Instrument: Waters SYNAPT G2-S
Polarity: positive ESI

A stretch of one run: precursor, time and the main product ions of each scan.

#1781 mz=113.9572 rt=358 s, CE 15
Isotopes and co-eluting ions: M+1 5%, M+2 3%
ABUNDANT (>20%):
96.8783,106.0601,78.0221,51.9200,85.8797

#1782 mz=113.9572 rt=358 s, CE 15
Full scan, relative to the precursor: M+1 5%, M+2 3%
ABUNDANT (>20%):
108.0503

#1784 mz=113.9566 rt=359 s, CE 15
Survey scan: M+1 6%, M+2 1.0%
ABUNDANT (>20%):
102.5511,94.9457,62.4668,50.3639,73.6215,96.5886,108.4115,94.2024,86.8558,69.8145

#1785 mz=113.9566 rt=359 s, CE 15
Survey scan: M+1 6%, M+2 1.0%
ABUNDANT (>20%):
73.9810,109.3617

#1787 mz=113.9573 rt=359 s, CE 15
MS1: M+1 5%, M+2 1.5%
ABUNDANT (>20%):
69.5289,69.0978,55.5235,73.6770,99.0011,70.2615,79.5992,106.7434,72.9319,83.3839

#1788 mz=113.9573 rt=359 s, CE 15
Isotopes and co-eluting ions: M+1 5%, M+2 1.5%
ABUNDANT (>20%):
101.0612,96.0157

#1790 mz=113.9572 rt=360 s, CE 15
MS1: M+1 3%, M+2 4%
ABUNDANT (>20%):
101.0870,59.0672,107.0654,72.9288

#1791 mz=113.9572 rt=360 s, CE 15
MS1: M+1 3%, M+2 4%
ABUNDANT (>20%):
98.9989,72.9282

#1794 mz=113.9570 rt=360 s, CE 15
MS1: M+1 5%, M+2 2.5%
ABUNDANT (>20%):
72.9748,93.9986,97.9194,69.0810,94.8831

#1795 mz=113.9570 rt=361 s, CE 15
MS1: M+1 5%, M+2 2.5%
ABUNDANT (>20%):
91.8611,85.0949

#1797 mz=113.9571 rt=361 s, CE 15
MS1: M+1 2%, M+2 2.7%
ABUNDANT (>20%):
70.8014,70.0270,61.1682,84.1568,79.5643,95.8260,108.9675,76.3705,90.8575

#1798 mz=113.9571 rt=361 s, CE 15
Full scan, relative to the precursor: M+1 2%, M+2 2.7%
ABUNDANT (>20%):
65.2931,104.4569,108.2765,60.6293

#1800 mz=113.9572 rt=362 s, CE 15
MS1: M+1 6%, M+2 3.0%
ABUNDANT (>20%):
98.1650,77.6105,66.3259,76.7672,57.8835,90.0320,68.8442,58.2379,95.5498,78.7366

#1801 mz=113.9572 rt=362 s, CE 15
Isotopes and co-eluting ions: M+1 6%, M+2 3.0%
ABUNDANT (>20%):
110.3160

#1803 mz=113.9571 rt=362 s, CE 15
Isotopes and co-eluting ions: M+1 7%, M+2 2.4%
ABUNDANT (>20%):
104.7390,60.6340,92.2060,62.4709,54.3409,67.9871,63.4612,74.0231,55.3386,58.6454

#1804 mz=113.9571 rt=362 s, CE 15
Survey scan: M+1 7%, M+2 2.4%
ABUNDANT (>20%):
98.9798,58.0077

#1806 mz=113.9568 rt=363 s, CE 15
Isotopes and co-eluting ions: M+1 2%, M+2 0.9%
ABUNDANT (>20%):
54.0207,67.0094,99.9582,99.8642

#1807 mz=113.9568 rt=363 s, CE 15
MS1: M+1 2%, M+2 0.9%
ABUNDANT (>20%):
54.3872

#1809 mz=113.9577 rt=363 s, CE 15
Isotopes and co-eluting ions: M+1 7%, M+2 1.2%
ABUNDANT (>20%):
110.9459,87.0783,72.0600,87.0224,98.0031

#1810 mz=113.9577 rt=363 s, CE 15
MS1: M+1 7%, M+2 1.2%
ABUNDANT (>20%):
111.8257

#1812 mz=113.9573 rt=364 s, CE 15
ABUNDANT (>20%):
112.1304,104.9937,87.0887,58.9148,93.9304
LESS ABUNDANT (5-20%):
94.0350,111.9593

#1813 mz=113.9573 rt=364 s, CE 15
ABUNDANT (>20%):
102.3810

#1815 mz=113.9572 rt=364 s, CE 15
ABUNDANT (>20%):
99.9639,54.0626,95.9942,57.9631

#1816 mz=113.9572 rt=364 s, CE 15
ABUNDANT (>20%):
72.0664,99.3319,60.8766

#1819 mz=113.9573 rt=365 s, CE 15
ABUNDANT (>20%):
93.4225,68.5955,107.7032,74.1371,107.2317,58.8051,97.1982

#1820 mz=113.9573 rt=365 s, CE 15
ABUNDANT (>20%):
80.9116

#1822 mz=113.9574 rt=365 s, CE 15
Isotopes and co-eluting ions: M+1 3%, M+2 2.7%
ABUNDANT (>20%):
72.8880,80.8703,74.9331,102.9855

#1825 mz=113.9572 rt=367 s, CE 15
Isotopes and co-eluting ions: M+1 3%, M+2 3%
ABUNDANT (>20%):
95.8994,83.9196,96.9388,109.0525,94.0591

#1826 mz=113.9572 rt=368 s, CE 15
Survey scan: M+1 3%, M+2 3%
ABUNDANT (>20%):
94.1554,91.6431,109.6514

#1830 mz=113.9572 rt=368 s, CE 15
ABUNDANT (>20%):
111.0795,96.3034,109.7149,105.1694,68.5155,95.4708,67.6233,78.2552,108.7444,108.4392

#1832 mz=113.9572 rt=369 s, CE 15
ABUNDANT (>20%):
58.6192,61.7859

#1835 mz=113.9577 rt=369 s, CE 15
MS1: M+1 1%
ABUNDANT (>20%):
101.9247,71.9885,59.9183,51.9897,110.0687

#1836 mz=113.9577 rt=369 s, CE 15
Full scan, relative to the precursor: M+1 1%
ABUNDANT (>20%):
95.0087,77.0111

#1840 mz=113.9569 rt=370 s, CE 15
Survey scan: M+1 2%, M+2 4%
ABUNDANT (>20%):
103.1318,62.9712,73.0590,70.9181

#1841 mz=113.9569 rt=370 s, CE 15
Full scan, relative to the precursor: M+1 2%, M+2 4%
ABUNDANT (>20%):
105.0429,91.0467

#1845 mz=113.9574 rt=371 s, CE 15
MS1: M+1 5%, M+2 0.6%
ABUNDANT (>20%):
54.9888,73.0529,74.9655,85.0709,67.0111,70.9151,111.1444,91.8767

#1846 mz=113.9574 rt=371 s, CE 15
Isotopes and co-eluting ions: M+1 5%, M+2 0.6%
ABUNDANT (>20%):
71.4268

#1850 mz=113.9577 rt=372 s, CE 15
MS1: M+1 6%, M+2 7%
ABUNDANT (>20%):
70.8763,89.0860,100.1199,95.0527

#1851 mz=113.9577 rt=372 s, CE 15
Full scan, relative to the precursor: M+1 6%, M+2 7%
ABUNDANT (>20%):
69.3819

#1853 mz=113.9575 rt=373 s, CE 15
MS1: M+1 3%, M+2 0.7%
ABUNDANT (>20%):
61.9484,104.0565,55.9804,93.8779,65.0054

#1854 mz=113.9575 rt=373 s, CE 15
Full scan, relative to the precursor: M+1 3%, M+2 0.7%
ABUNDANT (>20%):
104.7457,64.9975

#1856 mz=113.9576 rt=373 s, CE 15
ABUNDANT (>20%):
91.3412,58.6089,61.7282,97.6380,104.8325,51.1568,69.9041,59.0357,98.6156

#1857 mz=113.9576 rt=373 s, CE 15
ABUNDANT (>20%):
57.1657

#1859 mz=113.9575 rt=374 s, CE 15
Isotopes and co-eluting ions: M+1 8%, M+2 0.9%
ABUNDANT (>20%):
93.4747,51.1434,81.2264,104.3556,76.8513,70.8968,52.5426,79.0565,92.3066
LESS ABUNDANT (5-20%):
55.2006

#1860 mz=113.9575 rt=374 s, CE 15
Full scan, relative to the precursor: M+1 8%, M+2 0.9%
ABUNDANT (>20%):
103.3851

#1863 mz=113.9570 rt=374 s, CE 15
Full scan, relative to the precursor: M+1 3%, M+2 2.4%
ABUNDANT (>20%):
98.8323,87.3932,51.1766,54.0834,89.3076,91.8495,91.4811,61.5269,94.2469,51.7235

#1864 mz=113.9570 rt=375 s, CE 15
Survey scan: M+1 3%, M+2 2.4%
ABUNDANT (>20%):
53.9452

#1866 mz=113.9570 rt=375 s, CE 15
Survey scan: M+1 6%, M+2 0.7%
ABUNDANT (>20%):
95.8718,107.9209,59.9407

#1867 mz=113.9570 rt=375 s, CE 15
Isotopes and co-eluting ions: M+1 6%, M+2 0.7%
ABUNDANT (>20%):
85.3404,72.1043,62.4264

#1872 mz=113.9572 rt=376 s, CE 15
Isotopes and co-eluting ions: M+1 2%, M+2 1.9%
ABUNDANT (>20%):
62.0732,97.0095,107.9958,66.9463

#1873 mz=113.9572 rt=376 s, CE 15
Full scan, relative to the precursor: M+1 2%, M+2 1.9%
ABUNDANT (>20%):
102.5645,61.7732,86.6429

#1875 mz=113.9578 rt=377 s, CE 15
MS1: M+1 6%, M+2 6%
ABUNDANT (>20%):
77.9979,105.9140,65.8948,74.0881,96.8534

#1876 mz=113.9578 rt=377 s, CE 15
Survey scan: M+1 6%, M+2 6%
ABUNDANT (>20%):
75.9928,83.2589,51.1641

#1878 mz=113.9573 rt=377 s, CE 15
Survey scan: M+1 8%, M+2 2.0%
ABUNDANT (>20%):
52.1947,54.3781,95.4847,90.1435,61.3996,70.3783,94.1708,101.5325,69.9320,99.9220

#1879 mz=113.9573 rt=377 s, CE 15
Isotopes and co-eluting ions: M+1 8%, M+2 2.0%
ABUNDANT (>20%):
55.4710

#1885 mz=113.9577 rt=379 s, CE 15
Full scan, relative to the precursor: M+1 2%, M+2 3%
ABUNDANT (>20%):
59.9936,87.9474,53.0325,103.0520,67.0709,94.9418

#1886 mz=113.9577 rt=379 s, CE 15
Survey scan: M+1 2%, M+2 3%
ABUNDANT (>20%):
89.0304

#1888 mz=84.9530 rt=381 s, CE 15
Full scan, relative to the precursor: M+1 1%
ABUNDANT (>20%):
79.0120,73.9976
LESS ABUNDANT (5-20%):
64.0511,75.9796,75.0808

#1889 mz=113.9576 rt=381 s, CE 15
ABUNDANT (>20%):
79.6094

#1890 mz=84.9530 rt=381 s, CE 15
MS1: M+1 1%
ABUNDANT (>20%):
74.8308
